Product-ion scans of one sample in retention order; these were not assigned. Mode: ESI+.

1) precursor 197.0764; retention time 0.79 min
105.0338;100
178.1025;67
193.0416;67
160.9920;65
172.9588;62
181.0814;51
156.9575;43
99.0443;42

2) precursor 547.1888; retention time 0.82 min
337.1036;100
338.1040;25
233.0773;17
337.0129;6
233.1289;3
267.0452;3
339.0989;3
465.2163;2
229.9102;2
340.9571;2
239.0055;2
253.1038;2
261.0954;2
335.1840;2
421.9586;2
337.2172;2
401.2557;2
335.4136;2
545.1953;2
382.9940;2

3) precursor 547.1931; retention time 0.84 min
337.1044;100
338.1090;18
233.0777;10
234.0873;3
336.9968;2
339.1094;2
365.1436;2
337.0162;2
335.1972;2

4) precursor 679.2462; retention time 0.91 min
365.1349;100
337.1040;46
366.1369;29
338.1017;22
367.1562;6
366.0837;4
243.0996;4
384.0227;3
366.1926;3
365.0173;3
367.0953;3
339.0691;2
338.0341;2
525.1581;2
309.0903;2
336.9963;2
333.1912;2

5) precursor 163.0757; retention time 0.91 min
163.0721;100
105.0331;71
127.0837;24
100.0768;23
104.9968;21
127.0562;6

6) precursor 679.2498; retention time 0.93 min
365.1332;100
337.1073;49
366.1370;21
338.1079;16
338.0702;4
366.0957;3
239.9756;3
336.9601;3
187.0159;3
397.0577;2
336.9938;2
365.3876;2
431.0879;2
339.1119;2

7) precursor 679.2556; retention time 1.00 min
365.1378;100
337.1047;75
366.1401;26
338.1005;8
367.1368;7
337.0287;6
339.0976;4
366.0696;4
265.1524;3
187.0239;3
244.0709;3
339.1460;3
368.0745;2
365.3020;2

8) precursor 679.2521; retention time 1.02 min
365.1337;100
337.1053;68
366.1424;25
337.0572;13
338.1126;12
365.0354;5
367.2570;4
366.0669;4
365.0020;3
406.1641;2
337.0152;2
545.1269;2
141.0827;2

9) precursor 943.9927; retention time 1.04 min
233.0759;100
337.1895;93
386.9118;63
526.1021;61
541.0475;60
723.0779;60
355.1032;58
455.9483;58
773.1232;58
644.8832;56
684.9600;56
462.9276;49
940.8941;47
338.0948;44
757.1209;42
787.0933;32
563.2070;30

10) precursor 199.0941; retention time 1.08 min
181.0864;100
105.0332;51
116.0700;49
94.0463;46
163.0614;45
181.0604;45
139.0669;42
181.1540;42
135.1121;40

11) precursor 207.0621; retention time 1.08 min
105.0376;100
197.0200;44
128.0528;40

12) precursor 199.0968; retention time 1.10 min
163.1326;100
164.0698;76
159.0615;40

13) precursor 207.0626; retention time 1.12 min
190.0931;100
191.0973;94
106.0348;86
167.0661;77
174.0580;70
165.0498;62
105.0311;58
171.0493;22

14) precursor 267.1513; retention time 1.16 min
267.1479;100
124.1253;36
77.0412;28
251.1074;25
197.0117;24
187.0321;21
170.9907;17
125.0653;16
227.0574;16
223.9976;6

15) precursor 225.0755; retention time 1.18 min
225.0735;100
174.0551;35
121.0230;34
182.0981;30
207.1425;30
206.0795;28
207.1191;26
174.0787;8

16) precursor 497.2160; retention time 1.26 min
337.1038;100
338.1053;17
365.1452;13
339.1154;12
365.1061;10
183.0978;6
390.0627;6
338.0533;6
337.0015;6
149.9591;5
261.0988;5
219.0094;5
261.1194;5
313.0521;5
479.2763;5
368.9193;4
338.3000;4
357.2248;4
275.0469;4
481.3137;4
351.0414;4
353.2194;4

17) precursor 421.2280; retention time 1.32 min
261.1082;100
262.1115;26
235.0390;19
95.0145;13
294.1005;12
339.1278;12
261.0428;12
262.0691;12
121.1006;11
233.0876;10
183.1013;10
233.0583;10
209.0525;10
143.1116;10
337.1132;9
149.0575;9
234.0694;9
180.9935;9
291.0493;9
278.1091;8
357.1515;8
213.1025;8

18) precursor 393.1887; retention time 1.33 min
233.0787;100
233.0388;15
234.0774;12
183.0974;7
253.0517;7
234.0531;5
391.1029;5
195.1516;5
347.0366;4
191.0224;4
211.0953;4
167.0362;4
347.1797;4
370.2206;4
261.0723;3
331.1407;3
391.2198;3
275.1213;3
235.0901;3
307.1535;3
184.0928;3
209.1141;3

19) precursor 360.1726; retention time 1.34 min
163.0770;100
163.0294;24
267.0773;21
285.0341;15
235.0968;13
245.1067;13
343.1526;13
358.1889;13
321.1749;10

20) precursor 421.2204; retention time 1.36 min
261.1078;100
233.0730;26
299.0160;17
261.0672;12
110.0081;11
125.1010;11
223.1302;10
105.0311;10
262.1132;10
263.0970;8
183.0921;8
245.0783;7
341.1771;7
264.1753;6
376.2115;6
234.0684;5
243.0336;5
264.1214;4
264.0751;4
261.0186;3

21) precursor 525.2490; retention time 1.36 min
365.1350;100
365.0786;17
366.1392;13
337.0808;8
337.1063;7
366.0996;7
121.8580;6
300.9840;6
511.1325;6
404.9998;5
381.0215;5
295.0648;5
422.1042;5
222.0643;4
243.0925;4
366.0678;4
314.0883;4
308.0339;4
481.2811;4
241.7995;4
267.0436;4
413.1761;4

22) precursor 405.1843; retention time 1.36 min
245.0677;100
263.0784;46
217.0761;42
359.1636;29
199.0640;27
163.0727;24
199.0130;21
235.0866;20
362.9817;20
286.0415;19
246.0637;16
228.0040;15
383.1826;15
245.0207;15
183.0653;15
301.0329;14
251.1196;13
217.0267;12
222.0662;12
227.0360;11
233.0860;11
360.1798;11

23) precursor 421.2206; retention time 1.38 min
261.1134;100
180.9808;17
233.0442;14
262.1114;14
339.1368;11
309.0610;10
357.1085;9
280.9825;9
376.1585;9
291.0895;8
261.0346;8
263.1118;7
357.1378;6
183.0850;6
159.1105;6
261.9780;5
321.0677;5
285.0803;5
419.2866;5
260.2989;4
207.0565;4
404.0770;4

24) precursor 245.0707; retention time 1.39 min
199.0750;100
217.0353;99
217.0788;93
181.0562;53
191.0499;46
183.1016;44
209.1459;44
199.0354;43
130.0269;38
143.1037;37
109.0577;33
115.0742;14

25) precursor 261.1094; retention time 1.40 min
261.1064;100
143.1064;12
181.0540;6
105.0187;4
179.1091;4
251.1098;4
200.0628;4
212.9831;4
156.1382;3
207.1007;3
95.0885;3
217.0693;3
201.0171;3
144.1155;2
242.9953;2
209.0653;1
232.0231;1
227.0579;1

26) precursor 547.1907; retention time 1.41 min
337.1072;100
233.0748;24
338.0980;14
339.0901;5
337.0045;3
305.9286;3
231.0652;3
385.0002;3
338.0665;3
283.0330;3
407.0692;3
335.8235;3
333.2121;2
430.0668;2
134.1709;2
405.1190;2
425.1650;2
338.0351;2
354.0634;2
386.0925;2
429.3044;2
365.1375;2

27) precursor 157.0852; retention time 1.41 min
140.0881;100
139.0704;50

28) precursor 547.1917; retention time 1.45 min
337.1053;100
233.0795;35
338.1093;15
339.1078;8
387.1803;6
337.0311;6
207.0569;5
338.0291;5
501.3464;5
387.1391;5
163.0719;4
234.0746;4
329.2097;4
133.9688;4
150.0694;4
205.0752;4
266.0452;3
338.0034;3
513.1318;3
232.0605;3
253.0095;3
121.0337;3

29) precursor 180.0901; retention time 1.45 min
162.0871;100
171.0821;53

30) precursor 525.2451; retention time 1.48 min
365.1312;100
366.1386;52
337.0929;23
367.1474;11
163.0533;10
363.8085;9
274.0324;8
317.0785;8
332.9643;7
321.9309;7
380.0045;6
286.0027;6
338.0988;6
243.1579;6
291.0605;6
301.1015;6
183.1040;6
197.0827;6
217.0759;6
179.0092;6
365.1842;6
127.0474;5

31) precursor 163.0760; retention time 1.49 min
163.0747;100
105.0371;39

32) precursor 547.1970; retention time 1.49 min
337.1006;100
338.1063;30
233.0831;12
234.0837;7
339.1138;5
338.0261;4
151.9774;3
365.1426;3
277.0994;3
233.0553;3
402.9767;3
407.0605;3
545.0880;3
339.0331;3
385.2137;3
505.3157;3
334.1615;2
400.0468;2
545.1989;2
261.1100;2
283.0258;2
350.0661;2

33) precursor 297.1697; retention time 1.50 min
183.0961;100
239.2453;15
175.1159;14
277.1566;14
181.0518;12
183.0385;10
295.2365;10
252.0493;9
295.1389;9
169.1169;7
295.0652;7
234.0832;6
285.0386;6
182.1563;4

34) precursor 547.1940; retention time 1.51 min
337.1009;100
233.0773;12
338.1099;10
337.0583;8
233.0414;5
163.0717;3
371.1253;3
234.0754;3
339.0820;3
365.1373;3
267.0938;3
339.1168;3
338.0347;2
319.1814;2
422.0916;2
340.1118;2

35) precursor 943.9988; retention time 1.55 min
943.9933;100
307.1150;10
613.8636;10
337.1054;9
347.0106;9
178.9978;7
181.0741;7
265.1652;6
806.6247;6
611.3020;6
424.9028;6
331.8506;5
657.9719;3
485.0753;3
787.1685;3
476.9920;3
505.0980;3
440.3337;3
454.9307;3

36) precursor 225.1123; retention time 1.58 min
225.1102;100
165.0522;47
105.0355;15

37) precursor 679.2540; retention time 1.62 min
365.1343;100
337.1024;62
366.1398;24
366.1129;11
338.1173;8
339.1089;4
367.1051;4
219.0968;4
364.9904;3
339.0654;3
360.0621;3
346.9487;2
369.2469;2
366.0312;2
538.0809;2
365.7656;2
624.0677;2
407.0576;2
261.1169;2
366.0167;2
365.0132;2

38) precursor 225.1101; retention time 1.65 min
225.1103;100
107.0727;16
217.0871;12
199.0799;11

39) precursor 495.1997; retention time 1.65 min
337.1028;100
338.1021;25
337.0367;11
337.0059;6
195.0608;4
177.0498;4
309.1478;3
321.2136;3
265.0044;3
303.0211;3
359.1501;3
287.0887;3
85.0169;3
343.7920;3
125.0610;3
325.0289;3
234.0622;3
225.0859;3
303.0939;2
356.1869;2
241.0727;2
164.8979;2

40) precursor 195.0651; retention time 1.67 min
195.0621;100
188.9269;17

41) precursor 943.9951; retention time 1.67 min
943.9903;100
571.0370;10
424.4588;10
746.5048;10
566.0009;9
286.9799;8
449.9545;8
483.9590;8
267.1635;7
738.0045;7
506.6578;6
714.0512;5
680.7897;5
789.9661;4
538.0128;4
792.8242;3

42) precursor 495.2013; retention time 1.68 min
337.1044;100
338.1069;30
337.0549;28
283.1161;9
337.0116;8
355.1732;5
339.1059;5
356.9015;5
213.1045;5
261.1082;5
336.1147;5
272.7762;4
303.0363;4
400.0983;3
311.2372;3
335.1817;3
365.1401;3
493.1449;3
226.1322;3
283.1599;3
233.0522;3
279.0988;3

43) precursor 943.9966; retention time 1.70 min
943.9904;100
566.9621;11
353.0384;10
565.9319;10
409.0524;9
549.0499;9
640.9884;9
341.9436;9
869.2665;8
545.9639;8
602.9798;8
354.9411;7
725.0493;7
400.1333;6
941.6159;6
512.9034;5
848.1900;5
411.0054;5
557.0199;5
586.9271;5
733.0105;4
494.0020;4

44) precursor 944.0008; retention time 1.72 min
254.0761;100
476.5597;77
366.1514;72
586.0449;69
902.1978;57
167.1068;47
790.0029;46
297.1277;38
626.9812;37
527.0095;35
901.9384;35
940.8197;23
773.6646;22
932.5047;15

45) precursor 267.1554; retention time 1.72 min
267.1555;100
155.0804;28
151.0940;23
265.2113;23
226.9845;21
251.2439;21
223.0925;20
249.2536;16
243.0055;15
182.1160;14
245.0114;12
245.0534;7

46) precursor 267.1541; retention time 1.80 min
267.1546;100
143.1100;19
257.0348;15
249.2230;15
185.1077;14
121.1012;13
239.0620;13
169.0426;10
250.1244;9
169.1142;6
249.1015;6
265.1356;5

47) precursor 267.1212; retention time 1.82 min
125.1320;100
191.0661;85
111.1209;81
251.1731;64
148.0540;62
259.0933;45
265.0990;36
201.0165;31
243.1304;14

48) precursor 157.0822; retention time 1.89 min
157.0838;100
111.0739;31
95.0872;31
139.0829;26
97.0689;21

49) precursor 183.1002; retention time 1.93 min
183.0994;100
165.0855;29
125.0585;9
97.0616;5
159.9675;5
165.0537;5
166.0924;4
167.1110;4
165.0283;4
123.0791;4
161.0092;3
105.0736;3
177.9833;3
167.0621;3
99.0433;3
141.9307;3
93.0743;2
137.0900;2
141.0883;2
142.0835;2
95.0819;2
99.0760;2

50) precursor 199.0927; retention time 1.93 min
199.0921;100
155.0676;11
183.0821;11
181.0468;10
95.0560;9
141.0611;7
140.0387;6
123.0489;6
167.0360;6
191.0123;6
181.0803;5
121.0347;4
139.1059;4
182.0910;3
135.0749;1

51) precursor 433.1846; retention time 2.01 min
233.0780;100
234.0850;23
223.0948;16
225.1026;10
235.0822;5
316.0446;5
261.0832;4
245.0821;4
340.2309;4
267.0677;4
221.0832;3
369.0419;3
271.1089;3
291.0872;3
118.0882;3
233.0180;3
431.0442;3
297.0788;2
241.0997;2
257.1405;2
362.9913;2
153.1306;2

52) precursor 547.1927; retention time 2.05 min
337.1053;100
338.1142;18
233.0729;11
337.0406;5
339.1401;3
303.0860;3
234.0858;3
233.0286;2
330.0742;2
238.9321;2
267.0833;2

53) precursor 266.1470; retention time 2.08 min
247.1270;100
203.1038;86
229.1187;80
145.0983;65
175.0736;65
161.0900;64
173.0973;61
188.1127;53
266.1486;52
219.1333;43
190.0927;42
109.0670;35
115.0431;35
135.1119;35
165.0880;35
145.0765;33
121.1019;33
183.1176;31
237.1296;31
159.1026;30
172.0846;30
187.1126;30

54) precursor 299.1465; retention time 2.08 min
283.1772;100
299.1471;80
297.1259;42
133.0883;33
282.9877;27
257.2617;27
85.0599;26
197.0218;25
279.2371;24
283.0684;23
275.2295;22
281.0887;21
244.0948;19
185.0867;18
205.0970;18
99.0483;18
164.0687;17
169.0421;17
175.0951;16
257.2183;16
199.0991;15
239.1034;15

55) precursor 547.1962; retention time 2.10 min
337.1041;100
233.0782;19
338.1091;14
385.0760;5
311.1489;4
285.1751;3
365.1371;3
227.0755;2
311.9855;2
336.1913;2
235.0497;2
234.0827;2
339.1091;2

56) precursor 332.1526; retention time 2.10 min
149.0576;100
167.0670;34
137.0580;32
169.0494;19
267.9745;17
181.0731;15
149.0263;15
220.1086;15
315.1052;14
330.0860;13
150.0549;12
313.1720;12
271.9813;11
100.0663;11
168.0995;10
168.0445;10
321.0382;10
138.0589;9
161.0629;9
183.0927;8
289.0520;7
312.0631;7

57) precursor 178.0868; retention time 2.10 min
178.0841;100
160.0809;21
91.0505;16
161.0597;15
108.0604;15
160.0310;13
161.0892;12
136.0413;9

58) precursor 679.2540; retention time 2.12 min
365.1359;100
337.1052;56
366.1350;23
338.1129;8
337.0373;6
367.1363;5
339.1064;4
610.5385;2
519.0764;2
210.0825;2
355.0298;2
367.1691;2
251.1336;2

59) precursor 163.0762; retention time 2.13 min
163.0725;100
105.0334;51
144.0690;20

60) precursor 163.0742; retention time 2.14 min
163.0715;100
105.0306;48
135.0860;20

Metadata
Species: Homo sapiens
Acquired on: maXis
Method: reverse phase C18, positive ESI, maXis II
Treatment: decomposition of donor body outdoors
Material: skin swab
Clinical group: deceased
Extract: 80% methanol
Study: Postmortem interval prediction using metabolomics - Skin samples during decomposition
